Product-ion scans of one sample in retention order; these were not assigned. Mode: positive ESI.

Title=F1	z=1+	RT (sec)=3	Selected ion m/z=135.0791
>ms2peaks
56.037; 2
83.024; 3
84.032; 11
93.045; 100
94.053; 84
95.061; 4
107.086; 3
135.079; 72

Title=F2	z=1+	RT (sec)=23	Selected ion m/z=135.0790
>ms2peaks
56.037; 2
83.024; 2
84.032; 10
93.045; 100
94.053; 91
95.061; 3
135.079; 70

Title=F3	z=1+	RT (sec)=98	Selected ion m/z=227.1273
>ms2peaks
69.034; 10
71.050; 12
85.065; 9
93.070; 8
99.044; 17
107.086; 9
109.065; 10
109.101; 45
121.101; 10
123.081; 29
125.060; 11
125.096; 44
127.076; 9
127.112; 17
133.101; 9
149.096; 10
151.112; 21
167.071; 24
181.122; 10
191.143; 10
209.154; 18
227.126; 100

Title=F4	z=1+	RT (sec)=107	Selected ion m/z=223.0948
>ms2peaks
86.097; 7
87.044; 5
89.060; 6
95.049; 9
99.044; 11
109.065; 7
113.964; 11
123.081; 13
141.959; 10
145.102; 5
149.024; 9
151.076; 6
155.975; 6
159.969; 12
163.112; 8
165.091; 12
178.122; 5
187.112; 5
200.973; 7
205.085; 8
205.123; 10
223.095; 100

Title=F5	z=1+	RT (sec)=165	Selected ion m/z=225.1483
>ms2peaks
71.050; 18
93.070; 7
95.049; 10
99.044; 31
107.086; 9
109.065; 9
119.086; 9
121.101; 8
123.081; 8
133.101; 8
137.096; 27
147.117; 9
149.096; 20
161.096; 10
165.128; 14
167.107; 10
179.107; 8
189.091; 20
189.127; 14
207.105; 10
207.138; 100
225.147; 53

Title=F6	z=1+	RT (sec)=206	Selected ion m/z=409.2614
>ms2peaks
59.050; 7
81.070; 6
85.065; 10
93.070; 9
95.049; 6
95.086; 9
99.044; 13
107.086; 10
109.065; 11
109.101; 9
111.081; 7
121.101; 6
123.044; 12
123.081; 10
125.096; 12
133.101; 7
135.081; 8
137.096; 7
145.101; 6
155.107; 10
165.091; 6
409.261; 100

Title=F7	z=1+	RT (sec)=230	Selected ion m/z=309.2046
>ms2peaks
81.070; 24
93.070; 32
95.086; 30
99.044; 70
99.080; 31
107.086; 30
109.065; 27
119.086; 31
121.101; 23
123.080; 37
125.096; 27
133.101; 24
135.080; 25
137.096; 24
145.101; 25
149.096; 26
151.112; 26
163.112; 25
233.154; 38
273.185; 69
291.195; 77
309.204; 100

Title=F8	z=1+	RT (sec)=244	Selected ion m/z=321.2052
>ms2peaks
69.070; 10
81.070; 20
85.065; 12
93.070; 17
95.086; 14
99.044; 11
107.086; 19
109.065; 55
109.101; 12
119.085; 11
121.101; 14
123.081; 14
127.075; 12
133.101; 11
135.081; 14
137.060; 62
145.102; 11
147.117; 10
193.086; 10
303.159; 19
303.194; 12
321.204; 100

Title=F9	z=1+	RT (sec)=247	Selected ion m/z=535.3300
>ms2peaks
59.050; 7
81.070; 9
83.049; 7
86.097; 9
93.070; 7
95.086; 7
107.086; 10
109.101; 8
123.081; 10
125.096; 11
165.090; 7
184.074; 8
191.105; 9
309.169; 11
333.204; 13
335.182; 11
379.212; 7
393.227; 9
419.243; 9
477.284; 8
517.316; 7
535.327; 100

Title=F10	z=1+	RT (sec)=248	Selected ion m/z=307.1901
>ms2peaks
69.070; 21
71.086; 20
81.070; 21
93.070; 27
95.086; 22
99.081; 16
105.070; 14
107.086; 29
109.065; 19
109.101; 15
119.086; 16
123.081; 16
133.101; 17
135.080; 16
135.117; 14
137.060; 14
137.096; 14
145.101; 14
191.107; 21
193.123; 100
289.179; 43
307.188; 94

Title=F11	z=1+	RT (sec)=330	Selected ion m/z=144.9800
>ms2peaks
62.930; 16
103.956; 10
121.966; 100
144.982; 8

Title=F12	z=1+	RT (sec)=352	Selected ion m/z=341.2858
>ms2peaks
55.055; 5
57.070; 14
62.990; 4
67.055; 5
69.070; 17
71.086; 11
77.006; 7
81.070; 19
83.086; 20
85.102; 6
95.086; 26
97.101; 18
105.037; 3
109.101; 16
111.117; 11
121.101; 4
123.117; 12
125.132; 3
137.133; 7
151.148; 4
295.298; 4
341.288; 100

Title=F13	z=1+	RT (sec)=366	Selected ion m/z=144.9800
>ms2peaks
62.929; 14
103.956; 9
121.966; 100
144.982; 10

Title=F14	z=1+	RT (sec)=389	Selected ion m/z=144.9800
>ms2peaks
62.930; 15
103.956; 13
121.966; 100
144.982; 6

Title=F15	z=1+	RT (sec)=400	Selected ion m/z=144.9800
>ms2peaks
62.930; 14
103.956; 14
121.966; 100
144.982; 6

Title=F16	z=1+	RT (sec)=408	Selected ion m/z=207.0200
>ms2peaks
115.964; 100
116.973; 5
133.975; 43
138.980; 3
142.975; 2
156.991; 12
165.114; 2
165.991; 10
166.986; 5
184.002; 16
207.018; 2

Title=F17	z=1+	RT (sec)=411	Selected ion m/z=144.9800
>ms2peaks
62.930; 15
103.956; 14
121.966; 100
144.982; 6

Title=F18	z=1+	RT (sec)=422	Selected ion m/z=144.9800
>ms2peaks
62.930; 14
103.956; 14
121.966; 100
144.982; 7

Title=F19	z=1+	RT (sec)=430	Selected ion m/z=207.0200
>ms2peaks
113.964; 3
115.964; 100
116.973; 4
133.975; 39
156.991; 10
165.991; 9
166.986; 3
184.002; 17
207.020; 2

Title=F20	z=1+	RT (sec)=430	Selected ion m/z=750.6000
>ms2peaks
81.070; 98
93.070; 83
95.086; 77
99.044; 100
105.070; 49
107.086; 80
109.065; 62
109.101; 78
111.080; 47
119.086; 79
121.101; 80
125.096; 51
133.101; 57
135.117; 90
145.101; 53
147.117; 54
149.096; 67
151.112; 75
159.117; 82
165.091; 59
167.107; 46
183.102; 78

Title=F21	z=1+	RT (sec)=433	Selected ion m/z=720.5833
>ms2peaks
81.070; 72
93.070; 69
95.086; 73
107.086; 85
109.065; 53
109.101; 57
119.086; 82
121.101; 63
125.096; 50
133.101; 71
135.117; 62
145.101; 72
147.117; 59
149.133; 51
153.091; 62
159.117; 57
167.107; 56
183.102; 53
184.074; 58
209.117; 81
293.173; 51
377.378; 100

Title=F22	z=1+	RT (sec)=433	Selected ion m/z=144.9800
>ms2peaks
62.930; 15
103.956; 14
121.966; 100
144.982; 6

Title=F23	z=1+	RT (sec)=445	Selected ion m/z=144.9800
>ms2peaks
62.930; 13
103.956; 12
121.966; 100
144.982; 6

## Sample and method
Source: Homo sapiens
Instrument: Q Exactive
Material: vagina
Extract: ethanol-water (9:1)
Clinical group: healthy
Method: C18 positive ESI, Q Exactive
Study: Amerindians UrbanizationGradient
Keywords: feces, urine, skin, urban
MassIVE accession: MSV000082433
